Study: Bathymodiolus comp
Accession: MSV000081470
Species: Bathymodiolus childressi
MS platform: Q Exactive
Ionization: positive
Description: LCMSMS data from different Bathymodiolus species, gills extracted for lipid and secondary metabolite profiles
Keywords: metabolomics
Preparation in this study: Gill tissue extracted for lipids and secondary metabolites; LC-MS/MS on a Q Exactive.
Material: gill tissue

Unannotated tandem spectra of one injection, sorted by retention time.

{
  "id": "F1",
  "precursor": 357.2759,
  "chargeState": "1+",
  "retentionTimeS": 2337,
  "peakList": [[296.2247,7],[296.2945,100],[297.2991,5],[342.2397,10]]
}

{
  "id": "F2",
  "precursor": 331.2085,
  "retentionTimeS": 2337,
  "peakList": [[98.9845,18],[240.8666,4],[258.8770,20],[268.2633,13],[269.2666,87],[270.2697,13],[284.8563,7],[302.8668,25],[331.2088,100]]
}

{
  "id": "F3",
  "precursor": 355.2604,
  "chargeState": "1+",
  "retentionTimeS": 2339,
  "peakList": [[57.0707,11],[69.0705,6],[71.0862,4],[91.0580,10],[207.9524,6],[209.9510,7],[262.2529,9],[285.0095,6],[321.1417,5],[323.2247,22],[341.2360,100],[342.2387,6]]
}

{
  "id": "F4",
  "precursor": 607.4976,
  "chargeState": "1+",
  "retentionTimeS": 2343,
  "peakList": [[59.0499,11],[89.0603,4],[323.2235,20],[341.2362,100],[341.2765,4],[342.2402,4],[359.2462,47],[579.0801,4]]
}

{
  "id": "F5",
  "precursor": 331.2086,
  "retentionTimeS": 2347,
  "peakList": [[98.9846,20],[258.8772,20],[268.2635,13],[269.2668,94],[270.2697,12],[284.8567,6],[302.8669,22],[331.2090,100]]
}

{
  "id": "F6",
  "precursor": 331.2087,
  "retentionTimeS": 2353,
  "peakList": [[98.9846,18],[258.8771,17],[268.2634,13],[269.2667,85],[270.2698,12],[284.8562,6],[302.8668,23],[331.2088,100]]
}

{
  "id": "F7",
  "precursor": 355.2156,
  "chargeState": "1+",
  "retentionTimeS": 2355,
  "peakList": [[57.0707,7],[69.0706,4],[84.9603,100],[91.0580,7],[102.9706,21],[120.9811,8],[207.9527,5],[209.9508,4],[262.2532,6],[285.0095,5],[323.2242,17],[341.2362,73],[342.2394,6],[355.2145,27]]
}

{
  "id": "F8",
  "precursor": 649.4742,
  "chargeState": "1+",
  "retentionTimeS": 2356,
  "peakList": [[59.0498,12],[333.1763,5],[343.1605,11],[345.1769,100],[347.1914,12],[363.1878,17],[383.2164,17]]
}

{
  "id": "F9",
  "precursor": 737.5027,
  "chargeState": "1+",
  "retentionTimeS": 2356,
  "peakList": [[59.0500,3],[126.1446,2],[168.1905,2],[184.0737,3],[503.3406,2],[601.0493,3],[737.5037,100]]
}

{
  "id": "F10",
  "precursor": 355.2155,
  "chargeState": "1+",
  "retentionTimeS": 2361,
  "peakList": [[57.0707,5],[84.9603,100],[91.0580,6],[102.9707,21],[120.9810,6],[262.2525,5],[323.2244,11],[341.2363,50],[355.2149,28]]
}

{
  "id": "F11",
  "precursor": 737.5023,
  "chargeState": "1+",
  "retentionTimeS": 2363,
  "peakList": [[63.0217,2],[89.0604,2],[90.9771,5],[345.1760,4],[601.0479,3],[737.5029,100]]
}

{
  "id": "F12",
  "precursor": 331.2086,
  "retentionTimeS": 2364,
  "peakList": [[98.9845,20],[258.8770,19],[268.2632,14],[269.2666,90],[270.2697,13],[284.8564,6],[302.8668,23],[331.2087,100]]
}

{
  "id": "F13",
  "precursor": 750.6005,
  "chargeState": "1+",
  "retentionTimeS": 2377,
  "peakList": [[90.9771,4],[301.1421,20],[413.2668,100],[414.2724,9]]
}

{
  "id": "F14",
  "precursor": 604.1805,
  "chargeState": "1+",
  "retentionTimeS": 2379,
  "peakList": [[59.0501,6],[302.8669,12],[319.3002,17],[336.3267,10],[400.2550,30],[401.2593,7],[402.2509,25],[403.2545,12],[404.2512,20],[416.2504,9],[418.2659,100],[419.2700,31],[420.2630,82],[421.2658,46],[422.2623,90],[423.2664,11],[558.1771,7],[576.1848,17]]
}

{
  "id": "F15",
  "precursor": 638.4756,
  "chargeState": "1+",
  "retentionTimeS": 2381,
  "peakList": [[59.0498,8],[301.1410,100]]
}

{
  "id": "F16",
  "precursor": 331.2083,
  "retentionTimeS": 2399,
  "peakList": [[98.9845,18],[258.8771,21],[268.2633,14],[269.2667,87],[270.2696,12],[284.8562,7],[302.8669,24],[331.2088,100]]
}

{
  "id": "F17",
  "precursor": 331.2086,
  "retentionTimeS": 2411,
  "peakList": [[98.9846,17],[258.8771,20],[268.2633,14],[269.2667,92],[270.2698,13],[284.8559,6],[302.8668,24],[331.2088,100]]
}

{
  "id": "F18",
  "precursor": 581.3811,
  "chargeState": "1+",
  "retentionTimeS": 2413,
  "peakList": [[57.0707,2],[59.0500,3],[67.0551,2],[69.0704,1],[90.9772,3],[96.0809,1],[101.0605,2],[269.7971,1],[276.8706,2],[288.9223,1],[383.6786,2],[501.2785,2],[501.3729,2],[581.3813,100]]
}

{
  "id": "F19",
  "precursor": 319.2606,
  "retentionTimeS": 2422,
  "peakList": [[83.0862,4],[228.8400,15],[242.8652,13],[257.2305,5],[260.8749,59],[261.8766,7],[272.8299,7],[286.8543,13],[290.8397,100],[290.8741,5],[291.8425,9],[304.8640,56],[305.8680,10]]
}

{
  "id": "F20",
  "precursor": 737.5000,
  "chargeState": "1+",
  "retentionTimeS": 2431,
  "peakList": [[59.0500,3],[90.9775,3],[168.9417,2],[168.9566,2],[172.7856,2],[411.2846,2],[563.9061,2],[737.5023,100]]
}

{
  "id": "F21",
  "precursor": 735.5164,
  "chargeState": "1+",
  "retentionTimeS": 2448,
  "peakList": [[59.0498,14],[89.1192,2],[90.9772,6],[103.0045,2],[291.9285,2],[404.7359,2],[483.3132,3],[611.1869,3],[657.3611,2],[735.5170,100]]
}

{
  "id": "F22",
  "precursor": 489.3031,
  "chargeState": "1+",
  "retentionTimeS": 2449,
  "peakList": [[176.9917,2],[270.8773,2],[318.3139,3],[334.8058,1],[336.3244,2],[336.8029,4],[338.7993,1],[340.7964,1],[362.7802,2],[364.7763,2],[366.7758,2],[377.1877,1],[409.2279,5],[445.2677,2],[489.3005,100]]
}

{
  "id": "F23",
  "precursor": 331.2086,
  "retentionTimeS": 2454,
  "peakList": [[98.9846,20],[258.8770,20],[268.2635,13],[269.2667,92],[270.2700,13],[284.8562,6],[302.8669,24],[331.2088,100]]
}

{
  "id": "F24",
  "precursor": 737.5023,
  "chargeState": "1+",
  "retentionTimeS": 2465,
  "peakList": [[59.0501,3],[80.9484,2],[89.0605,3],[90.9774,8],[93.8844,2],[223.8820,2],[516.8979,2],[737.5024,100]]
}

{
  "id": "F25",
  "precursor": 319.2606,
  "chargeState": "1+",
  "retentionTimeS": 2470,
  "peakList": [[51.9558,6],[56.9045,6],[66.9564,47],[77.9851,6],[95.0862,9],[188.1118,6],[205.1153,6],[228.8396,26],[260.8752,75],[261.8770,9],[272.8279,9],[286.8546,28],[290.8394,100],[304.8637,69],[305.8653,9]]
}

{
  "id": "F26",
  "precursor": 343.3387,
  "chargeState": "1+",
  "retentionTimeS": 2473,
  "peakList": [[73.0458,5],[75.0249,7],[77.0406,9],[91.0560,22],[91.0623,5],[93.0352,28],[93.0418,6],[95.0842,5],[97.0998,5],[105.0713,10],[208.8760,5],[243.0837,6],[270.8771,7],[274.8717,5],[282.2428,100],[282.2780,10],[283.2458,8],[333.2476,9]]
}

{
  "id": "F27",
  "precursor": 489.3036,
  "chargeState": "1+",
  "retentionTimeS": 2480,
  "peakList": [[89.0600,1],[90.9769,1],[176.9919,2],[270.8759,2],[272.8730,1],[318.3131,2],[334.8048,1],[336.3248,1],[336.8025,3],[338.7997,1],[340.7975,2],[362.7812,2],[364.7777,2],[366.7777,1],[377.1848,1],[409.2276,4],[445.2657,2],[489.3005,100]]
}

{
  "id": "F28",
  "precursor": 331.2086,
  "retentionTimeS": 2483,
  "peakList": [[98.9845,16],[240.8661,4],[258.8771,22],[268.2634,12],[269.2667,86],[270.2697,12],[284.8565,7],[302.8668,28],[331.2088,100]]
}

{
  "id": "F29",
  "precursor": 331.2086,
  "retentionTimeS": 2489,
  "peakList": [[98.9845,16],[258.8771,20],[268.2633,13],[269.2667,88],[270.2697,11],[284.8562,7],[302.8668,24],[331.2088,100]]
}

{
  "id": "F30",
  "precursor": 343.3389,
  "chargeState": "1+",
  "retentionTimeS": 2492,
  "peakList": [[57.0707,6],[73.0475,6],[75.0267,9],[77.0423,12],[91.0579,29],[93.0371,32],[95.0862,6],[105.0735,11],[119.0891,5],[208.8768,6],[243.0843,6],[270.8766,5],[274.8719,7],[282.2429,100],[282.2790,9],[283.2463,9],[316.0370,5],[333.2487,10]]
}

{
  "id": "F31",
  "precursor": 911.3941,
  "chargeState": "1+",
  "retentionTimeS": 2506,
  "peakList": [[350.9881,8],[577.2953,5],[583.3965,100],[584.4005,34],[585.4000,7]]
}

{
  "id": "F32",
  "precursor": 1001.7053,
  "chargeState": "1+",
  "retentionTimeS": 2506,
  "peakList": [[441.2976,100],[442.2982,10],[579.7899,6],[583.3964,93],[584.4001,15]]
}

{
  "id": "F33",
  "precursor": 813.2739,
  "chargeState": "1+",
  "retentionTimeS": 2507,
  "peakList": [[184.0738,31],[262.8871,10],[294.8769,17],[304.8794,10],[305.8810,13],[306.8773,57],[312.8879,27],[322.8896,27],[323.8908,21],[324.8880,100],[325.8901,5],[354.8989,12],[583.3973,5]]
}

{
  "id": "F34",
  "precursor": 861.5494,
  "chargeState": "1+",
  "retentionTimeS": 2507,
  "peakList": [[89.0604,10],[184.0740,12],[301.1411,56],[442.3031,6],[583.3968,100],[584.3986,14],[659.3837,5],[677.3993,5]]
}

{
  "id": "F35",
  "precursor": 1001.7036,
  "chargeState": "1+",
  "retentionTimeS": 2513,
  "peakList": [[441.2977,100],[442.2996,8],[579.7914,8],[583.3964,96],[584.4026,13]]
}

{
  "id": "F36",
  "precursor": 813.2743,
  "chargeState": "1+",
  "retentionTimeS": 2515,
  "peakList": [[184.0735,34],[262.8877,15],[294.8767,18],[304.8783,14],[305.8810,12],[306.8769,60],[312.8872,24],[322.8894,24],[323.8903,20],[324.8874,100],[325.8899,6],[336.8877,8],[354.8986,8],[583.3936,7]]
}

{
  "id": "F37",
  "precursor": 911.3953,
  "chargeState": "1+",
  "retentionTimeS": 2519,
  "peakList": [[350.9872,11],[576.8022,4],[577.2950,7],[583.3965,100],[584.4001,35],[585.3986,8]]
}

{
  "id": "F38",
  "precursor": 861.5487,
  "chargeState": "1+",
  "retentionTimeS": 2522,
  "peakList": [[184.0733,6],[301.1409,61],[583.3966,100],[584.4026,14],[659.3792,8],[677.3959,5]]
}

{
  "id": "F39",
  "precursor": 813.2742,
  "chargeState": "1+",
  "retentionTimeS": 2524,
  "peakList": [[184.0734,25],[262.8876,15],[294.8757,17],[304.8802,12],[305.8819,9],[306.8768,59],[312.8888,20],[322.8895,29],[323.8894,17],[324.8874,100],[336.8871,5],[583.3973,8]]
}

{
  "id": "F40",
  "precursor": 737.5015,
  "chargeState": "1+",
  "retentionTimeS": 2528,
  "peakList": [[56.9438,2],[59.0499,4],[84.9627,2],[90.9772,2],[279.1214,2],[280.9510,3],[316.8302,2],[503.3819,2],[664.3765,2],[737.5020,100]]
}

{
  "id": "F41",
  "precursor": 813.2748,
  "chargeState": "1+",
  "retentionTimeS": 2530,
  "peakList": [[59.0499,10],[184.0731,22],[262.8888,11],[294.8774,6],[304.8799,11],[305.8791,11],[306.8764,43],[312.8869,24],[322.8897,20],[323.8916,13],[324.8875,100],[354.8973,5],[583.3978,11]]
}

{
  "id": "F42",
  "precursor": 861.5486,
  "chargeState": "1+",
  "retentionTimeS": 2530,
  "peakList": [[301.1411,62],[583.3970,100],[584.4011,15],[659.3892,4]]
}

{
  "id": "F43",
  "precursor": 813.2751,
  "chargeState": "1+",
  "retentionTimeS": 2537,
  "peakList": [[59.0500,7],[90.9774,7],[184.0737,20],[260.8880,5],[262.8885,17],[294.8780,17],[304.8793,5],[305.8808,8],[306.8777,48],[312.8892,23],[322.8882,25],[323.8921,15],[324.8877,100],[354.8983,5],[583.3979,18],[741.1207,5]]
}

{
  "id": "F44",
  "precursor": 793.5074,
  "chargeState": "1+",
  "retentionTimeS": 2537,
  "peakList": [[59.0501,12],[87.0452,1],[90.9773,2],[117.0908,2],[133.0861,2],[184.0741,6],[481.2779,9],[535.3245,3],[583.3991,2],[611.4670,2],[618.5248,2],[681.3858,7],[793.5074,100]]
}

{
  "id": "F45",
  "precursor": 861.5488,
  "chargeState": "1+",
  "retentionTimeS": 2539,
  "peakList": [[301.1410,59],[583.3962,100],[584.4005,14]]
}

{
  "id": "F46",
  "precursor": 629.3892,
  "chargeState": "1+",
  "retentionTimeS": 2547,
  "peakList": [[59.0500,20],[81.0705,5],[89.0603,13],[109.1013,5],[129.0036,8],[143.0191,12],[147.0137,23],[159.0140,10],[161.0300,9],[173.0299,11],[189.0244,69],[207.0356,8],[231.0354,14],[249.0454,100],[250.0470,8],[301.1411,16],[364.7811,8],[611.3571,9]]
}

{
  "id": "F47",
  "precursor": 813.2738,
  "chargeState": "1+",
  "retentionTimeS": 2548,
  "peakList": [[59.0496,5],[90.9772,9],[184.0737,26],[262.8874,6],[281.8248,5],[294.8777,11],[304.8789,8],[305.8820,19],[306.8765,54],[310.8904,6],[312.8882,23],[322.8897,25],[323.8916,24],[324.8874,100],[354.8996,6],[583.3950,17],[614.2555,5],[741.9921,6]]
}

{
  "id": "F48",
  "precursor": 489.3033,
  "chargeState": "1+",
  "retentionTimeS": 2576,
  "peakList": [[57.0705,1],[90.9770,1],[270.8756,1],[272.8728,1],[318.3140,1],[334.8084,1],[336.8017,4],[338.8017,1],[340.7962,2],[360.7824,1],[362.7803,3],[364.7783,1],[366.7762,2],[409.2275,3],[445.2674,1],[489.3004,100]]
}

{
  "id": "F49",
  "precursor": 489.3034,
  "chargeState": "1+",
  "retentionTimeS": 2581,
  "peakList": [[67.0857,3],[90.9771,1],[270.8761,2],[272.8723,1],[318.3124,2],[334.8038,1],[336.8030,4],[338.7989,1],[340.7964,2],[352.7946,1],[360.7834,1],[362.7812,4],[364.7802,2],[366.7762,2],[373.1345,1],[409.2281,5],[445.2678,1],[489.3010,100]]
}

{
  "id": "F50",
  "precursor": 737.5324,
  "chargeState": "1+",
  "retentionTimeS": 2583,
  "peakList": [[59.0499,2],[69.0703,1],[90.9772,2],[222.8256,1],[231.1158,1],[280.0387,1],[451.9306,1],[481.2550,1],[483.3112,2],[661.9206,1],[737.5223,100]]
}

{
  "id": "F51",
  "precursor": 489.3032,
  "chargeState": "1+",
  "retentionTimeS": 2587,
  "peakList": [[57.0705,1],[90.9769,1],[176.9915,1],[270.8763,1],[272.8714,1],[318.3176,1],[334.8049,1],[336.8024,4],[338.8007,1],[340.7966,2],[362.7791,3],[364.7778,2],[366.7751,2],[409.2269,3],[410.2304,1],[429.2823,1],[445.2655,1],[489.2997,100]]
}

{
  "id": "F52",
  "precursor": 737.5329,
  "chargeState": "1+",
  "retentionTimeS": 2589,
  "peakList": [[59.0500,38],[87.8852,32],[90.9772,100],[99.9754,22],[483.3105,42]]
}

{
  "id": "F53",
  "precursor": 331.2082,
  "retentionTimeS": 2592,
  "peakList": [[98.9846,18],[240.8663,4],[258.8772,22],[268.2635,14],[269.2668,87],[270.2701,12],[284.8561,7],[302.8671,26],[331.2090,100]]
}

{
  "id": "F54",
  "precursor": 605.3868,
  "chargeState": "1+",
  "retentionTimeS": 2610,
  "peakList": [[59.0498,1],[80.9484,1],[90.9770,2],[95.0855,1],[181.9296,1],[239.0538,1],[252.7346,1],[605.3872,100]]
}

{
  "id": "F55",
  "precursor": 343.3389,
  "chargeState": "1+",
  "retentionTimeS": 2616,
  "peakList": [[57.0707,5],[73.0474,7],[75.0267,12],[77.0424,16],[91.0579,29],[93.0371,37],[95.0860,5],[97.1016,6],[105.0734,13],[119.0889,6],[208.8765,6],[243.0846,6],[270.8766,8],[274.8725,6],[282.2429,100],[282.2789,9],[283.2465,8],[333.2483,7]]
}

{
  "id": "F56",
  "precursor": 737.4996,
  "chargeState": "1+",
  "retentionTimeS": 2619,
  "peakList": [[59.0500,53],[82.0245,21],[90.9774,100],[98.0602,20],[184.0732,30],[436.9482,21],[472.9627,25],[483.3050,30],[679.4569,26]]
}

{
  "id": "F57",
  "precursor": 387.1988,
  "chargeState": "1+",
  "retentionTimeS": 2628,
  "peakList": [[57.0707,6],[60.0816,7],[69.0705,7],[90.9771,8],[111.1173,5],[149.0233,27],[191.0319,5],[212.9525,20],[230.9633,4],[247.0944,16],[256.9420,21],[263.0889,16],[274.9528,100],[275.9560,5],[287.1464,85],[297.1677,4],[321.1415,6],[387.1967,50]]
}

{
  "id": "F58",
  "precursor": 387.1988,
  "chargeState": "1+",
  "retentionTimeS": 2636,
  "peakList": [[57.0707,6],[59.0499,5],[60.0816,6],[69.0706,5],[90.9772,7],[149.0232,26],[191.0314,6],[212.9524,21],[230.9633,5],[247.0941,16],[256.9423,21],[263.0890,15],[274.9527,100],[275.9567,6],[287.1466,76],[292.9631,5],[321.1401,8],[387.1970,52]]
}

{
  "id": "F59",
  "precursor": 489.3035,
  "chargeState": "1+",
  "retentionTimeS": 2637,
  "peakList": [[90.9768,1],[95.0857,1],[176.9922,1],[270.8766,1],[272.8709,2],[334.8036,2],[336.3236,1],[336.8032,5],[338.7989,2],[340.7960,2],[360.7833,1],[362.7820,3],[364.7789,2],[366.7745,2],[373.1351,1],[409.2279,4],[489.3005,100]]
}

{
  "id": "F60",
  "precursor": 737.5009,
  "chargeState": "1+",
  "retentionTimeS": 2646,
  "peakList": [[59.0501,9],[90.9773,9],[123.9442,2],[184.0732,3],[362.8277,3],[367.1165,3],[576.4886,3],[640.3204,2],[641.7851,2],[707.2221,2],[737.5036,100]]
}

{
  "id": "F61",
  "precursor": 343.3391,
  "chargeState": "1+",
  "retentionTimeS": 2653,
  "peakList": [[57.0707,6],[73.0475,8],[75.0268,11],[77.0424,13],[79.0216,6],[91.0579,29],[93.0371,38],[105.0733,14],[119.0888,6],[208.8760,6],[243.0840,6],[270.8756,7],[274.8724,7],[282.2429,100],[282.2777,8],[283.2458,8],[316.0363,5],[333.2490,7]]
}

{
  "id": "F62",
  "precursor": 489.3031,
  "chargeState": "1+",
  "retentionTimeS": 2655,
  "peakList": [[57.0706,1],[90.9767,2],[270.8761,1],[272.8737,1],[318.3148,1],[334.8043,1],[336.8030,4],[338.8002,2],[340.7982,1],[352.7943,1],[360.7807,1],[362.7823,4],[364.7780,2],[366.7768,2],[409.2280,4],[431.1788,1],[489.3006,100]]
}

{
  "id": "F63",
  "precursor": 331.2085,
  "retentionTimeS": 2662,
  "peakList": [[98.9845,17],[240.8660,4],[258.8771,21],[268.2633,13],[269.2666,80],[270.2697,12],[284.8567,6],[302.8669,24],[331.2087,100]]
}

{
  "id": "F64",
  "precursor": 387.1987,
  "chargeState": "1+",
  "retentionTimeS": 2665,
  "peakList": [[57.0707,6],[59.0499,8],[60.0816,7],[69.0705,5],[90.9770,7],[149.0233,26],[191.0313,7],[212.9525,21],[247.0941,16],[256.9417,23],[263.0891,17],[274.9528,100],[275.9569,6],[287.1465,83],[292.9632,5],[297.1676,4],[321.1400,9],[387.1967,51]]
}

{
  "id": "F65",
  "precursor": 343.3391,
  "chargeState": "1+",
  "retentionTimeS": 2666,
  "peakList": [[57.0707,6],[73.0475,8],[75.0267,9],[77.0423,15],[79.0215,6],[91.0579,31],[93.0371,39],[105.0734,16],[119.0889,6],[208.8765,8],[243.0840,7],[270.8754,7],[274.8718,7],[282.2429,100],[282.2787,9],[283.2458,9],[316.0361,6],[333.2480,7]]
}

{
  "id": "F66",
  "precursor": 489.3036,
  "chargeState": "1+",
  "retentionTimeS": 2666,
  "peakList": [[90.9770,2],[176.9919,1],[270.8764,2],[272.8728,2],[318.3152,1],[334.8070,3],[336.8030,3],[338.7986,2],[340.7963,2],[352.7959,1],[360.7816,1],[362.7806,2],[363.7799,1],[364.7779,2],[366.7780,2],[409.2294,4],[489.3002,100]]
}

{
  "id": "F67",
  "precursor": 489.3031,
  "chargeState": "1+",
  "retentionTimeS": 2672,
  "peakList": [[89.0598,1],[90.9768,1],[270.8745,2],[272.8737,1],[318.3147,1],[334.8076,1],[336.8018,5],[338.8006,2],[340.7986,2],[362.7794,2],[364.7781,3],[366.7751,2],[373.1355,1],[409.2289,5],[410.2342,1],[429.2812,1],[445.2690,1],[489.3003,100]]
}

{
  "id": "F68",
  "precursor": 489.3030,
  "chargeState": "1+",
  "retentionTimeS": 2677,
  "peakList": [[90.9767,1],[270.8753,1],[272.8725,1],[318.3138,1],[334.8054,1],[336.8040,4],[338.8001,1],[340.7967,2],[362.7808,2],[364.7792,2],[365.2007,1],[366.7764,2],[409.2275,4],[445.2743,1],[489.3010,100]]
}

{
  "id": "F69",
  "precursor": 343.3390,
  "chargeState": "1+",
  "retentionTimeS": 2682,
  "peakList": [[57.0707,6],[73.0474,7],[75.0267,13],[77.0423,15],[79.0215,6],[91.0579,32],[93.0371,37],[97.1017,6],[105.0735,14],[119.0890,7],[208.8761,6],[243.0838,6],[270.8759,7],[274.8720,7],[282.2429,100],[282.2783,10],[283.2459,8],[333.2484,7]]
}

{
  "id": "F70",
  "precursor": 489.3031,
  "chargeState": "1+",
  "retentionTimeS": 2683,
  "peakList": [[66.9374,1],[66.9412,2],[90.9767,1],[270.8760,1],[272.8720,2],[334.8048,2],[336.8024,5],[338.7994,2],[340.7975,2],[360.7833,1],[362.7806,2],[364.7771,2],[366.7755,2],[383.2104,1],[409.2293,4],[410.2303,1],[429.2820,1],[489.3004,100]]
}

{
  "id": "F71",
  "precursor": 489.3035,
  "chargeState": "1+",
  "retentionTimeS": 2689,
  "peakList": [[57.0706,1],[66.9383,2],[90.9766,1],[270.8757,1],[272.8731,1],[318.3139,1],[326.8082,1],[334.8059,1],[336.8034,5],[338.8011,1],[340.7961,2],[352.7939,1],[362.7802,3],[364.7770,2],[366.7770,2],[377.1835,1],[409.2285,5],[489.3006,100]]
}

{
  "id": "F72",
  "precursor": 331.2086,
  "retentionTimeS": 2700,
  "peakList": [[98.9845,17],[240.8664,4],[258.8770,21],[268.2635,12],[269.2667,82],[270.2696,12],[284.8560,7],[302.8668,26],[331.2088,100]]
}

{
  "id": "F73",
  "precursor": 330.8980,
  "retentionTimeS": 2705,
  "peakList": [[98.9846,19],[258.8771,18],[268.2635,14],[269.2667,100],[270.2698,10],[284.8560,5],[302.8668,23]]
}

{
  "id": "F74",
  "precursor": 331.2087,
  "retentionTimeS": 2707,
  "peakList": [[98.9846,18],[240.8664,5],[258.8771,22],[268.2636,12],[269.2668,89],[270.2700,12],[284.8564,7],[302.8670,27],[331.2090,100]]
}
